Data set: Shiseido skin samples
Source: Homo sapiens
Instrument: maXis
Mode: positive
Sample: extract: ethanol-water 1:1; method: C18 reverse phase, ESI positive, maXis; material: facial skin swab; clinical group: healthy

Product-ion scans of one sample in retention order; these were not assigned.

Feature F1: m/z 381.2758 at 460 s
50-100%: 381.274
10-50%: 107.084; 173.118; 279.111; 319.222; 357.222; 359.197; 362.187; 364.763; 379.112

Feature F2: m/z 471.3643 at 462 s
50-100%: 471.363
10-50%: 441.318
0-10%: 119.077; 195.130; 201.167; 266.180; 399.306; 399.336; 451.344; 469.334

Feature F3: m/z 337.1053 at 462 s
50-100%: 337.104
10-50%: 151.119; 161.022; 233.181; 251.057; 300.806; 335.226

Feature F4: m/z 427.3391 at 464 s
50-100%: 427.339
10-50%: 91.053; 187.918; 189.015; 213.070; 222.156; 397.285; 407.251; 411.308; 425.276

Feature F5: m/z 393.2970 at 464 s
50-100%: 393.301
10-50%: 111.119; 145.106; 150.069; 327.221; 332.108
0-10%: 123.961; 321.143; 391.211; 391.286

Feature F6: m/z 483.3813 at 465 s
50-100%: 481.358; 483.380
0-10%: 191.113; 251.243; 300.889; 313.315; 327.989; 368.121; 409.242; 411.308

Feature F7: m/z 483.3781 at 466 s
50-100%: 483.382
10-50%: 481.354
0-10%: 195.118; 298.874; 313.276; 368.110; 368.839; 383.367; 404.843; 481.238

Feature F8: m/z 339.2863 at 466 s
50-100%: 339.287
10-50%: 337.105
0-10%: 241.064

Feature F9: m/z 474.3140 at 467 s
50-100%: 397.328
10-50%: 109.099; 177.108; 283.179; 283.269; 309.279; 376.341; 397.418; 441.324; 474.319

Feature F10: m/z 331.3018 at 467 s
50-100%: 331.301
10-50%: 95.014; 165.092; 234.826; 245.229; 287.129; 312.945; 313.287
0-10%: 230.951; 309.936

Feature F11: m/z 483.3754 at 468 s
50-100%: 481.361; 483.379
10-50%: 189.114
0-10%: 119.089; 192.927; 227.124; 282.141; 295.267; 385.811; 465.223

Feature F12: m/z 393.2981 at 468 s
50-100%: 393.302
10-50%: 190.899; 193.122; 279.078; 284.328; 374.732; 389.194
0-10%: 183.189; 224.998

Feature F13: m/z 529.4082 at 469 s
50-100%: 529.405
10-50%: 527.412
0-10%: 124.078; 207.099; 228.237; 333.205; 420.414; 480.482; 509.374; 509.403

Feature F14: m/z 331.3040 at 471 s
50-100%: 331.301
10-50%: 95.015; 113.099; 123.084; 135.083; 143.089; 313.284; 329.188
0-10%: 131.086; 200.856

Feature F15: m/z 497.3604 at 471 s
50-100%: 381.277; 382.285; 495.375; 497.357
10-50%: 204.031; 217.119; 251.161; 381.318; 413.304; 494.583

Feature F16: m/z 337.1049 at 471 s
50-100%: 337.102
10-50%: 135.121; 245.209
0-10%: 223.206; 228.058; 264.298; 265.142

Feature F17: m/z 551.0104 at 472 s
50-100%: 527.993; 536.997
10-50%: 111.120; 117.092; 249.103; 307.255; 537.995; 549.344; 549.384; 549.428

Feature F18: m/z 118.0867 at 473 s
50-100%: 118.087
10-50%: 117.062
0-10%: 118.169

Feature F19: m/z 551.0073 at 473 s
50-100%: 527.991
10-50%: 141.073; 347.863; 358.801; 523.960; 528.990; 536.989; 539.999; 540.500; 549.375

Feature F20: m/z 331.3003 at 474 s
50-100%: 331.300
10-50%: 113.024; 147.087; 161.872; 302.814; 313.309
0-10%: 161.021; 316.105; 329.198

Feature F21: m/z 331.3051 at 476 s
50-100%: 95.019; 133.089; 147.079; 157.101; 197.046; 294.268; 312.888; 313.207; 313.290; 329.189

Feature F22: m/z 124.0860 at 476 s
50-100%: 124.087
10-50%: 123.094
0-10%: 123.965

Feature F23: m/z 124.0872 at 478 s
50-100%: 124.087
10-50%: 123.090
0-10%: 124.060

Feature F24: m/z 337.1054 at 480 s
50-100%: 143.083; 162.902; 254.880; 303.301; 308.186
10-50%: 331.057

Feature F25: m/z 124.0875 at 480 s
50-100%: 124.087
10-50%: 123.092
0-10%: 124.037; 124.121; 124.153

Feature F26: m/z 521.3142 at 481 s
50-100%: 441.352
10-50%: 107.965; 203.101; 287.289; 332.304; 442.349; 442.382; 478.040; 481.976; 521.311

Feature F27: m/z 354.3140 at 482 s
50-100%: 331.298; 331.315; 354.311
10-50%: 155.179; 191.005; 313.297; 331.004; 333.305; 335.820; 349.315

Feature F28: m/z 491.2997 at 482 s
50-100%: 411.344
10-50%: 332.964; 412.347; 489.356
0-10%: 111.079; 169.913; 384.376; 393.341; 413.348; 475.704

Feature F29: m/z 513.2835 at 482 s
50-100%: 513.281
10-50%: 142.938; 393.339
0-10%: 189.133; 204.187; 258.114; 271.207; 311.260; 385.276; 498.391

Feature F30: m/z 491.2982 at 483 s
50-100%: 411.344
10-50%: 393.333; 412.341
0-10%: 117.957; 185.110; 323.113; 379.158; 394.327; 413.364; 452.320

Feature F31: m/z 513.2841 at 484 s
50-100%: 513.285
0-10%: 123.053; 131.086; 192.962; 307.148; 340.165; 357.223; 393.328; 409.120; 511.390

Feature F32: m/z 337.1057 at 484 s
50-100%: 337.105
10-50%: 200.860; 217.031; 254.245; 262.834; 335.139; 335.207; 335.279

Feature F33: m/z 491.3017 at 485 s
50-100%: 411.345
10-50%: 412.344
0-10%: 193.158; 299.231; 353.290; 364.859; 394.349; 414.326; 415.150; 489.318

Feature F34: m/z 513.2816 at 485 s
50-100%: 513.281
0-10%: 211.096; 236.027; 239.160; 247.128; 393.337; 422.800; 479.991; 511.352; 511.393

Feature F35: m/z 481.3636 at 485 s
50-100%: 481.366
10-50%: 244.888; 445.950
0-10%: 82.946; 229.149; 255.265; 255.929; 295.227; 327.191; 360.855

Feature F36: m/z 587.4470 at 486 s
50-100%: 587.450
0-10%: 111.114; 164.116; 253.164; 309.134; 387.199; 387.259; 393.330; 507.422; 585.403

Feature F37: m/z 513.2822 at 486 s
50-100%: 513.281
10-50%: 142.940; 297.224; 393.336; 511.395
0-10%: 195.130; 283.257; 453.331; 474.326; 482.415

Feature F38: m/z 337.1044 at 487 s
50-100%: 337.105
10-50%: 150.956; 184.896; 212.991; 214.914; 266.125; 295.157; 323.664; 335.214; 335.286

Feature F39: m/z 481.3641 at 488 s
50-100%: 481.360
10-50%: 136.091; 137.133; 175.133; 175.165; 201.070; 226.977; 327.170; 399.252; 479.214

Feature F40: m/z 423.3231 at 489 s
50-100%: 191.179; 268.960; 292.848; 342.836; 354.976; 395.221; 395.358; 400.241
10-50%: 244.939; 391.196

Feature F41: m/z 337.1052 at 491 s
50-100%: 337.104
10-50%: 169.021
0-10%: 167.091; 309.140

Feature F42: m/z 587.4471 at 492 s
50-100%: 587.450
0-10%: 85.101; 133.088; 161.119; 235.160; 271.164; 290.825; 394.368; 507.441; 572.883

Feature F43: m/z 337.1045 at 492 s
50-100%: 337.108
10-50%: 207.978; 209.085; 227.075; 242.850; 248.935; 277.871; 313.866; 335.261
0-10%: 254.315

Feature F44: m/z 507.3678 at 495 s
50-100%: 507.366
10-50%: 195.095; 253.161; 374.764; 497.974; 505.322
0-10%: 85.099; 281.285; 371.745; 504.376

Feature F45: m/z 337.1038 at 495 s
50-100%: 337.102
10-50%: 115.092; 126.097; 209.162; 222.073; 248.211; 256.272; 265.144; 299.286; 335.187

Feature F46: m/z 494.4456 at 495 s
50-100%: 165.125; 255.264; 452.733; 475.975; 477.420; 478.415
10-50%: 148.104; 295.852; 355.259; 381.812

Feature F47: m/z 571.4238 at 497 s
50-100%: 471.329; 571.422
10-50%: 374.711; 429.311; 472.335; 473.331; 491.271; 528.499; 536.984; 540.415

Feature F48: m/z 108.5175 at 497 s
50-100%: 99.507

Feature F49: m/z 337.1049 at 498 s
50-100%: 337.106
10-50%: 163.116; 280.950; 283.206; 321.250; 334.186; 335.039
0-10%: 206.921; 335.174

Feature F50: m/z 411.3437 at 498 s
50-100%: 411.347
0-10%: 128.106; 175.038; 245.190; 298.819; 395.977; 409.194; 409.308

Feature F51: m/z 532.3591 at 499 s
50-100%: 455.367; 532.360
10-50%: 98.108; 283.176; 367.211; 395.224; 433.393; 460.302; 498.503; 525.888

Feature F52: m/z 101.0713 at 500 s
50-100%: 101.071
10-50%: 100.957

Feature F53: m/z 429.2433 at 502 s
50-100%: 413.263
10-50%: 324.317
0-10%: 111.119; 150.098; 251.083; 279.084; 302.141; 347.997; 414.284; 427.253

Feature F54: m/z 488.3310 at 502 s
50-100%: 101.073
10-50%: 85.063; 98.063; 99.062; 99.088; 286.891; 305.126; 411.356; 417.254; 486.395

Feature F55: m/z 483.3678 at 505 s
50-100%: 383.284; 483.365
10-50%: 171.066; 222.915; 285.818; 328.804; 341.267; 384.285; 445.228; 481.238

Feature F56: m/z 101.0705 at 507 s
50-100%: 101.072

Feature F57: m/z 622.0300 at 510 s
50-100%: 622.033
10-50%: 114.055; 115.080; 169.198; 229.032; 232.971; 261.129; 281.082; 477.980; 543.428

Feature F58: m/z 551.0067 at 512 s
50-100%: 469.386
10-50%: 93.070; 99.117; 240.923; 261.185; 293.187; 465.325; 504.956; 537.017; 537.483

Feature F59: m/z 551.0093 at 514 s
50-100%: 469.381
10-50%: 166.949; 210.123; 279.953; 470.392; 527.995; 537.009; 538.515; 539.488; 539.996

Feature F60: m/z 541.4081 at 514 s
50-100%: 399.307; 441.323; 541.404
10-50%: 442.328; 447.404
0-10%: 376.839; 419.257; 464.757; 509.393; 523.400

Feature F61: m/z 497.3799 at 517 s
50-100%: 397.289; 497.381
10-50%: 284.821; 479.369
0-10%: 213.074; 355.282; 356.285; 398.285; 494.601; 495.331

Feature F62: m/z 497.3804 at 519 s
50-100%: 397.294; 497.382
10-50%: 158.054; 162.909; 192.147; 355.286; 398.291; 463.759; 465.363; 494.557

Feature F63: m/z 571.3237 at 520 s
50-100%: 571.326
10-50%: 451.373; 525.349
0-10%: 132.985; 133.097; 312.266; 312.314; 456.178; 467.359; 528.012

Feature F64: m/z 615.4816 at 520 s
50-100%: 615.478
10-50%: 124.085; 255.153; 299.229; 361.202; 454.310; 497.297; 521.439; 556.335; 599.425

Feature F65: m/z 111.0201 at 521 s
50-100%: 88.024; 101.012; 109.021
10-50%: 100.893
0-10%: 100.007

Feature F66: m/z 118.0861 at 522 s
50-100%: 118.087
0-10%: 118.050

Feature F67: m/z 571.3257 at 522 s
50-100%: 571.325
10-50%: 451.372; 569.474
0-10%: 160.055; 267.206; 271.211; 396.871; 453.369; 505.839; 569.326

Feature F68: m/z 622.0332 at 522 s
50-100%: 543.421; 622.033
10-50%: 117.091; 168.001; 539.480; 544.429
0-10%: 309.950; 329.969; 595.372; 605.979

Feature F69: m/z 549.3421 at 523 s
50-100%: 469.385
10-50%: 95.014; 115.963; 139.151; 282.287; 470.391; 528.002; 537.010; 546.463
0-10%: 197.220

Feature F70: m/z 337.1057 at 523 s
50-100%: 337.104
10-50%: 151.092; 331.888; 335.180
0-10%: 321.318

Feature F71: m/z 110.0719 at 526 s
50-100%: 109.074
10-50%: 109.100; 109.994; 110.078

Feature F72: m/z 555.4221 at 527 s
50-100%: 455.339; 555.427
10-50%: 197.130; 257.101; 413.333; 414.324; 529.502; 537.424; 552.383; 553.427

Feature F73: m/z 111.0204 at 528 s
50-100%: 92.951

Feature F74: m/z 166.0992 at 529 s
50-100%: 166.097
10-50%: 107.063

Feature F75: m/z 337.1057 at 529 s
50-100%: 337.103
10-50%: 93.035; 101.073; 162.911; 168.074; 201.166; 324.652
0-10%: 181.049; 240.233; 320.308

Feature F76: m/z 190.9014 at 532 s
50-100%: 150.067

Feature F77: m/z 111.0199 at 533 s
50-100%: 100.954

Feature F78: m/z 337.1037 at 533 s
50-100%: 132.986; 175.102; 265.831; 301.305; 317.207; 335.159

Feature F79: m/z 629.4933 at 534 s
50-100%: 629.496
10-50%: 117.093; 162.904; 190.140; 282.272; 285.011; 353.228; 372.107; 509.455; 608.796

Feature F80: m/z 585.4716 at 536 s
50-100%: 585.471
0-10%: 80.950; 167.063; 171.170; 220.910; 275.272; 403.748; 416.776; 582.377; 582.544

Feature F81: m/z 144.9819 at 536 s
50-100%: 121.966; 144.985
10-50%: 85.037; 103.051
0-10%: 122.049; 123.926

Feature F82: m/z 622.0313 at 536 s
50-100%: 622.033
10-50%: 225.078; 247.949; 251.090; 309.849; 351.957; 475.999; 485.331; 493.376; 597.852

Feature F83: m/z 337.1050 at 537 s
50-100%: 337.104
10-50%: 263.201; 319.051; 320.313; 325.148; 335.204
0-10%: 207.099; 241.087

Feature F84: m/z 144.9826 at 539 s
50-100%: 121.965; 144.980
10-50%: 102.071; 103.961; 122.971
0-10%: 125.059

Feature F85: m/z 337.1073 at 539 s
50-100%: 337.108
10-50%: 319.286; 335.194
0-10%: 232.822; 308.901; 317.206; 320.284

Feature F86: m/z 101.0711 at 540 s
50-100%: 101.071
0-10%: 100.161; 100.905

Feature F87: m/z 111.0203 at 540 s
50-100%: 100.957; 101.009

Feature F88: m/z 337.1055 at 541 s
50-100%: 337.103
10-50%: 259.186; 293.076; 335.280
0-10%: 188.079; 190.969; 201.041; 318.109; 319.281

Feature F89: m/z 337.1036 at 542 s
50-100%: 337.104
10-50%: 319.287
0-10%: 80.947; 112.039; 173.074; 211.851; 290.924; 297.352; 319.201; 320.111

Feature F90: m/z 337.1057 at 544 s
50-100%: 337.106
10-50%: 131.990; 319.297; 335.209
0-10%: 311.913

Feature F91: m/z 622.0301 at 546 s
50-100%: 622.027
10-50%: 133.080; 184.970; 254.294; 284.803; 350.029; 391.967; 417.893; 619.445; 619.516

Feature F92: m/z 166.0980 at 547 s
50-100%: 124.090; 125.076

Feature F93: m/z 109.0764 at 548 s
50-100%: 109.076
10-50%: 107.010

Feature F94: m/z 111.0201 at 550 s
50-100%: 93.019; 98.007

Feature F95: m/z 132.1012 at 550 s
50-100%: 86.095; 132.100
10-50%: 110.015; 114.955; 115.960

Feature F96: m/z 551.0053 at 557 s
50-100%: 528.988; 537.001; 537.991
10-50%: 163.151; 190.899; 265.100; 374.679; 481.989; 513.001; 543.279

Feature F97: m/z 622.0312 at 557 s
50-100%: 243.944; 622.026
10-50%: 122.056; 150.101; 164.918; 175.136; 191.903; 350.034; 599.027; 615.388

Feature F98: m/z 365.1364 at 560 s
50-100%: 365.138
10-50%: 123.056; 167.037; 191.112; 321.990; 347.319; 348.321

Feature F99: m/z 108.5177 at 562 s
50-100%: 108.054; 108.080

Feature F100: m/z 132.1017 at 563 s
50-100%: 86.097
10-50%: 114.952
0-10%: 123.154
